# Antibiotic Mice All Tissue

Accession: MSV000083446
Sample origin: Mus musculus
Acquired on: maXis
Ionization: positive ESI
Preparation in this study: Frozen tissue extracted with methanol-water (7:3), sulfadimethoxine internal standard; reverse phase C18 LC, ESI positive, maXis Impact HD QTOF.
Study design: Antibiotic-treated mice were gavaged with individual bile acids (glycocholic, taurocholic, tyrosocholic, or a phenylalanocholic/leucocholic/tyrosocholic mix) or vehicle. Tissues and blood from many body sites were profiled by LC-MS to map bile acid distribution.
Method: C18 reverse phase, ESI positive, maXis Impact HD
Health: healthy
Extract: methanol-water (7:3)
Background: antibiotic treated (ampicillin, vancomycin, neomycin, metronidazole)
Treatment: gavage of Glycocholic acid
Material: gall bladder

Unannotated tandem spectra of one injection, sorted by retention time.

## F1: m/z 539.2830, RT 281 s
mz_array = { 148.004, 199.145, 319.244, 337.249, 359.236, 377.258, 395.260, 413.259, 414.267, 484.247, 485.254, 502.260, 503.270, 520.257 };
intensity_array = { 100, 6, 9, 18, 6, 6, 16, 20, 15, 30, 6, 15, 9, 10 };

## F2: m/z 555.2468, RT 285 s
mz_array = { 106.051, 148.004, 161.131, 203.179, 229.162, 253.191, 500.211, 500.325, 502.304, 518.229, 536.238, 537.248, 538.261, 555.250 };
intensity_array = { 9, 25, 12, 9, 8, 11, 12, 10, 8, 34, 77, 15, 13, 100 };

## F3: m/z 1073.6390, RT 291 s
mz_array = { 462.265, 480.273, 498.289, 502.303, 504.311, 516.303, 520.224, 520.309, 521.315, 522.331, 523.339, 538.312, 556.331, 557.329 };
intensity_array = { 10, 13, 10, 15, 9, 7, 8, 100, 28, 32, 14, 11, 32, 11 };

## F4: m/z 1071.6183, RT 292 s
mz_array = { 462.265, 463.262, 480.279, 498.285, 502.299, 504.316, 520.306, 521.308, 522.324, 523.316, 538.327, 556.334, 557.328, 558.339 };
intensity_array = { 13, 6, 14, 7, 16, 7, 100, 22, 23, 9, 8, 18, 9, 6 };

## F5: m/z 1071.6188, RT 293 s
mz_array = { 462.263, 480.272, 498.280, 502.296, 516.280, 520.305, 521.310, 522.328, 523.317, 538.318, 556.281, 556.330, 557.335, 558.347 };
intensity_array = { 13, 16, 6, 13, 10, 100, 27, 25, 11, 11, 11, 49, 15, 8 };

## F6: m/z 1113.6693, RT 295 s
mz_array = { 502.302, 503.304, 505.312, 520.308, 521.309, 522.322, 523.335, 524.334, 538.320, 539.342, 556.337, 557.328, 558.323, 578.312 };
intensity_array = { 11, 7, 10, 100, 29, 95, 40, 9, 15, 8, 23, 13, 10, 24 };

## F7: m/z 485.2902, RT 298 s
mz_array = { 158.081, 209.131, 213.163, 227.143, 319.243, 320.246, 337.252, 338.252, 412.283, 413.286, 414.290, 430.293, 431.297, 448.302 };
intensity_array = { 5, 6, 6, 6, 11, 5, 52, 13, 100, 32, 5, 24, 8, 5 };

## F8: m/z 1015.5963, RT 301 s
mz_array = { 464.285, 465.289, 480.274, 482.292, 483.295, 498.285, 500.308, 501.304, 516.301, 517.330, 518.323, 999.604, 1000.609, 1015.593 };
intensity_array = { 90, 20, 28, 100, 32, 26, 38, 14, 35, 39, 19, 39, 21, 31 };

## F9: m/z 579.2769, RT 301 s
mz_array = { 171.118, 183.047, 251.172, 357.149, 520.207, 520.245, 538.122, 538.175, 538.249, 539.251, 540.265, 556.259, 557.269, 558.259 };
intensity_array = { 7, 5, 5, 5, 4, 7, 5, 6, 100, 25, 13, 59, 11, 7 };

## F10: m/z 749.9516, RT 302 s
mz_array = { 464.280, 465.285, 466.281, 482.290, 483.295, 500.300 };
intensity_array = { 100, 26, 10, 29, 9, 6 };

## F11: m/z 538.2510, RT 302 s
mz_array = { 126.013, 148.005, 150.139, 201.168, 211.145, 254.053, 486.268, 498.200, 502.227, 503.237, 520.234, 521.242, 536.235, 538.256 };
intensity_array = { 4, 8, 3, 3, 3, 3, 3, 4, 18, 4, 16, 9, 6, 100 };

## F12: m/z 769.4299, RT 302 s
mz_array = { 464.207, 464.280, 465.288, 466.294, 467.262, 482.292, 483.289, 484.294, 500.319, 522.287, 523.286, 538.268 };
intensity_array = { 6, 100, 28, 10, 4, 38, 8, 6, 5, 16, 8, 4 };
